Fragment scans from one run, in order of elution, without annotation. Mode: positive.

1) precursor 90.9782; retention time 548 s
88.0055 100

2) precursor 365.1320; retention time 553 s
365.1322 100 / 90.9767 34 / 226.9499 31 / 184.8873 12 / 80.9509 9 / 176.9721 7 / 220.0489 7 / 271.0661 7 / 297.1297 6 / 190.9772 6 / 312.9003 5 / 174.0979 5 / 175.0359 5 / 158.9631 5 / 198.8497 5

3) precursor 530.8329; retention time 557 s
226.9532 100 / 158.9656 34 / 190.8968 31 / 90.9770 30 / 80.9484 22 / 191.8992 14 / 362.9123 14 / 160.9766 13 / 192.9090 12 / 266.9058 12 / 145.1058 12 / 345.1726 12 / 529.2763 12 / 168.0441 10 / 306.8839 10 / 208.9168 10 / 511.3737 10 / 342.7711 9

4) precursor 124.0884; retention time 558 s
124.0874 100 / 83.0585 1

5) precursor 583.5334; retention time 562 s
283.2632 100 / 265.2514 66 / 80.9481 31 / 284.2647 29 / 581.4529 24 / 267.2552 17 / 299.2582 17 / 580.4828 16 / 158.9707 14 / 111.0817 14 / 443.8346 13 / 357.8669 12 / 283.2316 12 / 266.2552 11 / 308.9204 11 / 199.2059 11 / 227.2092 11 / 207.2086 11

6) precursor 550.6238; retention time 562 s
550.6290 100 / 298.3470 7 / 264.2726 7 / 216.9260 5 / 299.3509 5 / 536.5076 3 / 547.4907 2 / 345.2401 2 / 226.9511 2 / 292.0990 2 / 298.9144 2 / 312.2246 2 / 466.0173 2 / 548.3506 2 / 191.1786 2 / 270.2549 2 / 377.3440 2 / 137.0495 2

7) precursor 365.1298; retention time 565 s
365.1323 100 / 90.9773 32 / 226.9514 15 / 363.2945 14 / 137.0616 10 / 299.9919 9 / 285.2862 8 / 282.7702 8 / 253.8463 7 / 147.1147 7 / 320.8625 7 / 299.1196 6 / 307.1575 6 / 363.3414 6 / 237.1106 6 / 253.9286 6 / 322.9885 6 / 135.0031 6

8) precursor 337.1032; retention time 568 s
337.1043 100 / 323.6926 5 / 295.1936 3 / 238.0586 3 / 230.1136 2 / 292.2983 2 / 228.9059 2 / 232.2833 2 / 239.0639 2 / 269.1386 2 / 296.1397 2 / 166.0647 2 / 256.0755 2

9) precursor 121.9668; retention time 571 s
121.9649 100 / 91.0602 18 / 105.0694 14 / 81.0446 12

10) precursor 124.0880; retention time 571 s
124.0867 100 / 107.0605 1 / 84.0662 1 / 97.0780 1 / 115.9250 1 / 82.9396 1 / 83.0619 1

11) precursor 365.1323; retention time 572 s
365.1369 100 / 226.9473 27 / 90.9762 17 / 158.9611 14 / 252.8684 7 / 361.9510 6 / 82.9410 6 / 159.9634 6 / 251.1211 6 / 107.0471 6 / 181.0742 6 / 286.9825 5 / 181.0102 5 / 363.1718 5 / 129.9831 5 / 147.0165 5 / 347.1616 5 / 259.9686 4

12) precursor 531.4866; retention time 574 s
531.4865 100 / 226.9499 29 / 90.9777 11 / 158.9639 11 / 226.9223 5 / 227.9534 5 / 529.3311 5 / 352.7977 5 / 196.8655 4 / 475.0249 4 / 362.9292 4 / 284.8162 3 / 138.9742 2 / 237.1017 2 / 355.0197 2 / 190.8949 2 / 472.9980 2 / 273.1049 2

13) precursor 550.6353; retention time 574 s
550.6284 100 / 298.3460 12 / 226.9491 4 / 90.9761 4 / 216.9200 3 / 345.2408 2 / 547.3912 2 / 99.0805 2 / 160.9212 2 / 532.2637 2 / 254.2491 2 / 346.2383 2 / 524.9141 2 / 158.9638 2 / 218.9144 2 / 216.8456 2 / 299.3013 2 / 344.8638 2

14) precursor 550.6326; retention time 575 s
550.6279 100 / 298.3460 11 / 299.3494 6 / 216.9180 4 / 280.9734 4 / 226.9558 3 / 273.1795 3 / 412.9580 3 / 220.1091 3 / 239.1469 3 / 530.8289 2 / 116.9332 2 / 161.0255 2 / 318.8707 2 / 503.3139 2 / 293.2007 2 / 547.3978 2 / 217.1632 2

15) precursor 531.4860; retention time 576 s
531.4857 100 / 226.9514 64 / 90.9771 13 / 227.9514 6 / 158.9620 4 / 529.3713 4 / 315.9805 3 / 514.3174 3 / 227.1767 3 / 115.9663 3 / 377.8087 2 / 232.0610 2 / 325.0373 2 / 464.1916 2 / 462.8604 2 / 496.8265 2 / 191.0239 2 / 313.0460 2

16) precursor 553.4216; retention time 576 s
550.6308 100 / 551.6326 35 / 553.4219 17 / 298.3447 13 / 158.9671 8 / 299.3500 6 / 90.9793 5 / 273.1761 5 / 325.2102 5 / 550.5381 4 / 216.9237 3 / 107.9661 3 / 274.1802 3 / 551.5400 3 / 82.9443 3 / 550.7587 3 / 253.2164 3 / 551.6990 2

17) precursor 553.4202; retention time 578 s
550.6293 100 / 551.6328 44 / 553.4200 13 / 325.2101 6 / 273.1732 6 / 298.3523 5 / 460.3775 4 / 216.9247 4 / 173.1320 3 / 226.9538 2 / 550.4485 2 / 158.9642 2 / 326.2169 2 / 302.8245 2

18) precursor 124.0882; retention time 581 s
124.0869 100 / 83.0584 1

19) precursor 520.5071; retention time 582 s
264.2681 100 / 520.5053 55 / 282.2755 36 / 226.9494 35 / 158.9629 31 / 218.9223 25 / 298.3542 22 / 355.1593 22 / 236.2502 18 / 90.9775 17 / 398.3978 16 / 80.9501 16 / 331.9398 16 / 474.8760 16 / 352.8935 15 / 517.3583 15 / 396.0567 15 / 265.0118 14

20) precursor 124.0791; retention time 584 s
83.0607 100 / 107.0758 52

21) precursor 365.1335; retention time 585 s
90.9755 100 / 226.9505 53 / 158.9660 50 / 188.9570 21 / 227.9630 21 / 123.0909 20 / 268.1810 18 / 363.1918 18 / 234.1110 16 / 123.9486 15 / 297.1400 15 / 363.1621 15 / 196.1092 14 / 305.1729 14 / 329.2216 13 / 159.9698 12 / 229.0841 12 / 320.8586 12

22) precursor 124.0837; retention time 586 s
124.0871 100 / 83.0609 2 / 116.0352 1

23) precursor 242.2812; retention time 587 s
242.2836 100 / 85.1013 14 / 175.9564 9 / 107.9621 8 / 116.9787 8 / 106.9515 5 / 130.9640 5

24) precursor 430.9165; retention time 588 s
226.9523 100 / 429.3127 19 / 227.9483 19 / 158.9630 12 / 428.3036 11 / 429.2834 10 / 390.9553 7 / 90.9744 6 / 211.0963 6 / 355.3400 6 / 430.9214 6 / 158.9445 5 / 428.9974 5 / 99.0801 5 / 147.0123 5 / 208.9061 5 / 429.3798 4 / 364.2853 4

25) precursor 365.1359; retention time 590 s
365.1376 100 / 226.9482 47 / 158.9651 37 / 90.9784 14 / 120.9894 8 / 163.0717 7 / 325.1234 6 / 105.0335 5 / 306.9702 5 / 207.0997 5 / 294.8684 5

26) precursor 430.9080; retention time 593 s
226.9487 100 / 429.2865 24 / 90.9771 24 / 158.9630 18 / 428.3026 10 / 159.9652 9 / 226.9181 8 / 265.9564 8 / 224.9884 7 / 367.0391 7 / 233.1846 7 / 177.0928 6 / 123.0393 6 / 315.1135 6 / 163.1124 5 / 191.9080 5 / 227.9541 5 / 385.0914 5

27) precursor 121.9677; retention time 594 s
121.9654 100 / 95.0619 4 / 98.9347 4 / 82.0652 3

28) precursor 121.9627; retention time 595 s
98.9494 100 / 103.9569 100

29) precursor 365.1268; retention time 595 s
158.9640 100 / 226.9507 49 / 90.9706 23 / 139.0704 21 / 247.1023 18 / 342.0783 18 / 189.0876 16 / 363.2169 16 / 157.0031 15 / 305.1634 15 / 139.1476 14 / 181.0786 14 / 298.8681 14 / 363.1835 13 / 163.0336 12 / 363.3085 11 / 158.0828 11 / 159.1626 11

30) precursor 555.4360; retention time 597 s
555.4377 100 / 226.9498 54 / 273.1777 49 / 552.6418 41 / 158.9600 25 / 327.2081 22 / 553.3661 20 / 551.6243 19 / 90.9754 18 / 552.5785 16 / 352.8955 15 / 89.0621 14 / 420.8806 13 / 553.2864 13 / 354.8989 12 / 388.9376 12 / 85.0602 12 / 278.2832 11

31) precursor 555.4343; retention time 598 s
555.4367 100 / 327.2284 28 / 553.3497 15 / 552.6310 14 / 216.9249 14 / 327.2007 11 / 80.9482 11 / 226.9524 10 / 328.2325 9 / 90.9776 7 / 273.1796 7 / 352.8995 7 / 553.8499 6 / 274.1800 6 / 420.8862 5 / 352.8005 5 / 212.7863 4 / 521.5158 4

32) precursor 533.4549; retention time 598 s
226.9494 100 / 533.4590 71 / 158.9637 44 / 90.9774 17 / 531.4916 17 / 531.3931 15 / 218.9202 12 / 226.8886 8 / 149.0608 7 / 282.2687 7 / 235.9638 7 / 276.0511 7 / 305.2043 7 / 155.1738 6 / 216.9144 6 / 219.2086 6 / 268.9612 6 / 340.9604 6

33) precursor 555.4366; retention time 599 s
555.4359 100 / 327.2278 39 / 273.1799 25 / 552.6353 12 / 216.9200 7 / 274.1845 6 / 328.2345 5 / 301.2148 4 / 101.0720 4 / 80.9496 3 / 553.3424 3 / 553.2962 3 / 299.3310 2 / 553.5750 2 / 137.0482 2 / 248.9914 2 / 218.9196 2 / 535.5349 2

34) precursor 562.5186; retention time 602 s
562.5120 100 / 560.5096 56 / 226.9490 47 / 559.3871 25 / 560.3906 23 / 559.5261 22 / 559.3611 21 / 263.2364 19 / 158.9636 15 / 362.9320 14 / 559.4534 13 / 121.0961 12 / 92.9801 10 / 191.0173 10 / 558.2784 10 / 559.3084 10 / 139.1470 9 / 268.9489 9

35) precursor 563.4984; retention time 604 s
226.9520 100 / 561.3292 41 / 283.2666 31 / 90.9767 26 / 263.2339 23 / 111.1180 23 / 158.9630 22 / 560.5175 22 / 281.2365 20 / 430.9148 19 / 294.9442 16 / 167.1497 15 / 245.2345 15 / 165.1265 13 / 310.3073 13 / 362.9136 12 / 409.2181 12 / 97.0995 12

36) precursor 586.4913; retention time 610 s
586.4854 100 / 216.9228 27 / 226.9535 26 / 303.2265 25 / 305.2368 16 / 326.2090 15 / 583.4590 15 / 584.0795 14 / 386.9911 13 / 537.0080 12 / 217.1197 11 / 234.8921 11 / 323.0534 11 / 583.3365 11 / 90.9722 10 / 244.9293 10 / 583.1314 10 / 583.1837 10

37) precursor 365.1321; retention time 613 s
365.1364 100 / 226.9497 95 / 158.9635 83 / 90.9769 71 / 198.0262 11 / 93.0772 9 / 170.9649 8 / 225.8999 8 / 227.9426 6 / 239.2381 6 / 277.1397 6 / 213.0740 5 / 211.0212 5 / 183.0574 5 / 244.0988 4 / 140.0664 4 / 161.0141 4 / 228.9531 4

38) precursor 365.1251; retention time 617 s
90.9761 100 / 226.9501 69 / 363.2087 45 / 305.0276 41 / 307.0666 38 / 363.2602 32 / 158.9669 26 / 298.9361 25

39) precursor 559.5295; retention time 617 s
516.9700 100 / 204.0566 69 / 347.0162 55 / 363.9267 55 / 311.1752 53 / 557.3750 51 / 304.2578 47 / 469.1596 47 / 518.9706 47 / 273.2361 45 / 489.0325 45 / 139.0668 43 / 511.0104 43 / 125.0769 41 / 430.8450 39 / 519.0389 39 / 556.2238 39 / 519.0019 37

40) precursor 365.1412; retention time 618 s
90.9774 100 / 226.9512 89 / 158.9640 73 / 161.0168 36 / 363.2240 18 / 162.9992 17 / 170.9993 16 / 267.0203 16 / 261.1099 15 / 261.1612 14 / 344.9364 13 / 105.0318 12 / 294.9380 12 / 363.1365 10 / 285.1035 10 / 305.1736 10 / 363.1675 9 / 176.9685 8

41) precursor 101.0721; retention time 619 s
101.0718 100 / 83.0875 13 / 82.0641 5 / 83.0511 5

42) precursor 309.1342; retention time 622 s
309.1301 100 / 307.2743 8 / 210.0831 7 / 307.1924 7 / 241.1129 6 / 140.9590 6 / 205.1493 5 / 291.1912 5 / 249.1410 5 / 293.1496 5

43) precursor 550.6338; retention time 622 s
550.6284 100 / 298.3449 12 / 432.3015 1 / 237.1124 1 / 297.1618 1 / 297.2629 1 / 548.6141 1 / 209.1066 1 / 197.0782 1 / 541.7063 1 / 486.4069 1 / 533.2972 1 / 547.4266 1 / 548.0474 1 / 212.2399 1 / 284.2879 1 / 381.1497 1 / 513.2773 1

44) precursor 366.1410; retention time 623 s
366.1391 100 / 265.1058 26 / 281.1344 20 / 184.8911 19 / 324.9916 17 / 169.1248 15 / 227.2574 14 / 90.9772 13

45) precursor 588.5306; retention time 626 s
588.5274 100 / 216.9158 9 / 187.0284 6 / 265.2637 5 / 352.8372 5 / 586.4092 5 / 384.9721 5 / 578.0156 5 / 548.9567 5 / 315.1767 5 / 586.4822 5 / 282.2714 5 / 382.9633 5 / 264.2641 4 / 326.8749 4 / 422.9644 4 / 270.8901 4 / 158.9591 4

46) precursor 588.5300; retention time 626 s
588.5262 100 / 90.9780 6 / 586.4789 5 / 312.9993 4 / 80.9483 4 / 184.8857 4 / 284.9296 4 / 321.0944 4 / 355.0096 4 / 383.1722 4 / 420.8776 4 / 177.0506 4 / 586.0851 4 / 232.0954 4 / 449.2712 4 / 522.9988 4 / 318.9665 3 / 422.9578 3

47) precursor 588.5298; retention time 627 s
588.5286 100 / 226.9533 10 / 418.9745 7 / 158.9493 6 / 586.4519 6 / 303.1651 6 / 586.5061 5 / 456.9427 5 / 216.9279 5 / 287.1625 5 / 322.2397 4 / 383.0173 4 / 483.6675 4 / 101.0753 4 / 263.9612 4 / 448.9929 4 / 80.9480 4 / 284.8954 4

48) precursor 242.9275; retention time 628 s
85.1036 100 / 107.9665 98 / 241.1064 41 / 86.1033 38 / 121.0486 36 / 200.1255 33 / 162.0965 32 / 175.0339 32 / 113.1324 25 / 156.0989 21

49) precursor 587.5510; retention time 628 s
587.5458 100 / 226.9560 15 / 262.2523 9 / 158.9673 8 / 216.9286 8 / 352.8931 8 / 585.5415 8 / 448.9760 7 / 386.9517 7 / 584.4161 7 / 584.5686 6 / 305.2557 6 / 135.0024 6 / 420.8942 5 / 461.0650 5 / 310.3111 5 / 496.8842 5 / 294.9374 5

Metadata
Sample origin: Homo sapiens
Mass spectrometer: impact
Preparation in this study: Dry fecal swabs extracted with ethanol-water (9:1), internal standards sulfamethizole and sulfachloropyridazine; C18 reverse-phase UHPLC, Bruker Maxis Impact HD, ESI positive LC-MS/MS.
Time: day 6
Method: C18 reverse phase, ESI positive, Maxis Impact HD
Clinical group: healthy
Material: feces
Extract: ethanol-water (9:1)
Dataset: Malawi Legume Study
Repository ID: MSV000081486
